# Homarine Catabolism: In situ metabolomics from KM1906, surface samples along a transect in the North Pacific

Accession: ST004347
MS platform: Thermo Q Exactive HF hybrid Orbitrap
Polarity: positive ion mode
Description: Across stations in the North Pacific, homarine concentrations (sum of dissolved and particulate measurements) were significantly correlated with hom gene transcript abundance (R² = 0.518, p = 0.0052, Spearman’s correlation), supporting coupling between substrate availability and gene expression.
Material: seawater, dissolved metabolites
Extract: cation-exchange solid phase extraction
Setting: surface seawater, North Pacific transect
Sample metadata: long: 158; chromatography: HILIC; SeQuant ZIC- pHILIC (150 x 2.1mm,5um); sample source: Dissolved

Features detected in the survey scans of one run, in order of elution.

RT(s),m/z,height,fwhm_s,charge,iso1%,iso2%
493,140.082,1.7e4,28,-,-,-
495,388.212,1.6e4,7,-,-,-
496,129.077,1.9e4,57,-,-,-
496,202.108,1.9e4,19,-,-,-
497,178.986,3.0e4,225,-,-,-
497,142.080,2.3e4,12,-,-,-
497,183.149,1.6e4,16,-,-,-
498,185.092,3.1e4,20,-,-,-
498,117.139,2.8e4,53,-,-,-
498,148.039,2.3e4,92,-,-,-
498,318.028,2.1e4,67,-,-,-
498,261.144,1.9e4,31,-,-,-
498,125.082,1.7e4,16,-,-,-
498,206.140,3.8e4,134,-,-,-
498,164.046,2.9e4,14,-,-,-
498,175.108,2.6e4,15,-,-,-
498,222.113,2.3e4,38,-,-,-
498,225.135,1.9e4,21,-,-,-
498,188.032,1.8e4,56,-,-,-
498,113.035,1.7e4,8,-,-,-
498,125.096,1.6e4,8,-,-,-
499,265.177,8.2e4,82,-,-,-
499,143.082,1.8e4,18,-,-,-
499,170.154,1.5e4,9,-,-,-
500,196.081,1.9e4,37,-,-,-
500,222.950,1.5e4,9,-,-,-
501,147.973,2.3e4,17,-,-,-
502,134.081,4.7e4,25,-,-,-
502,142.080,3.5e4,5,-,-,-
502,99.092,1.9e4,68,-,-,-
502,170.118,1.7e4,27,-,-,-
503,111.056,7.8e4,33,-,-,-
503,158.118,3.1e4,64,-,-,-
503,167.922,3.1e4,23,-,-,-
503,98.091,2.7e4,21,-,-,-
503,167.045,2.5e4,21,-,-,-
503,207.040,2.1e4,25,-,-,-
503,314.147,1.9e4,18,-,-,-
503,201.116,1.9e4,17,-,-,-
503,395.920,1.8e4,77,-,-,-
503,264.160,1.5e4,13,-,-,-
504,165.924,3.0e4,23,-,-,-
504,156.038,2.5e4,23,-,-,-
504,229.031,2.4e4,23,-,-,-
504,157.170,2.1e4,26,-,-,-
504,105.068,1.6e4,56,-,-,-
504,186.071,1.5e4,21,-,-,-
505,337.983,4.1e4,24,-,-,-
505,432.239,1.7e4,7,-,-,-
505,141.051,1.6e4,23,-,-,-
506,162.113,5.1e4,33,-,-,-
506,207.049,5.1e4,20,-,-,-
506,182.048,2.5e4,26,-,-,-
506,114.055,2.4e4,26,-,-,-
506,102.067,1.9e4,14,-,-,-
506,318.939,1.8e4,5,-,-,-
506,420.847,1.5e4,12,-,-,-
506,229.199,1.5e4,6,-,-,-
507,156.052,6.0e4,21,-,-,-
507,335.986,3.9e4,19,-,-,-
507,149.971,2.6e4,18,-,-,-
507,185.076,2.3e4,15,-,-,-
507,140.871,1.8e4,17,-,-,-
507,97.065,1.7e4,49,-,-,-
507,145.170,1.6e4,41,-,-,-
508,199.018,3.7e4,20,-,-,-
508,107.050,3.1e4,29,-,-,-
508,113.033,3.1e4,19,-,-,-
508,276.128,2.6e4,15,-,-,-
508,285.145,2.2e4,21,-,-,-
508,262.144,1.5e4,34,-,-,-
509,138.028,5.8e4,19,-,-,-
509,258.118,5.2e4,20,-,-,-
509,218.063,4.4e4,16,-,-,-
509,216.107,2.7e4,20,-,-,-
509,228.144,2.3e4,21,-,-,-
509,164.092,1.8e4,41,-,-,-
509,397.916,1.8e4,42,-,-,-
509,169.122,1.7e4,6,-,-,-
509,142.869,1.6e4,21,-,-,-
510,152.057,5.7e4,21,-,-,-
510,144.063,2.7e4,10,-,-,-
510,331.083,2.2e4,16,-,-,-
510,98.091,2.1e4,22,-,-,-
510,340.349,1.8e4,119,-,-,-
511,148.097,7.3e4,29,-,-,-
511,132.066,2.3e4,24,-,-,-
511,153.091,1.7e4,8,-,-,-
513,85.051,2.7e4,15,-,-,-
513,176.039,2.1e4,20,-,-,-
513,193.134,1.9e4,111,-,-,-
513,125.083,1.9e4,6,-,-,-
513,416.374,1.5e4,17,-,-,-
513,165.139,1.5e4,14,-,-,-
513,126.128,1.5e4,9,-,-,-
513,236.149,7.4e4,19,-,-,-
513,122.035,4.4e4,18,-,-,-
513,96.056,3.6e4,20,-,-,-
513,160.023,2.4e4,34,-,-,-
513,285.201,1.9e4,14,-,-,-
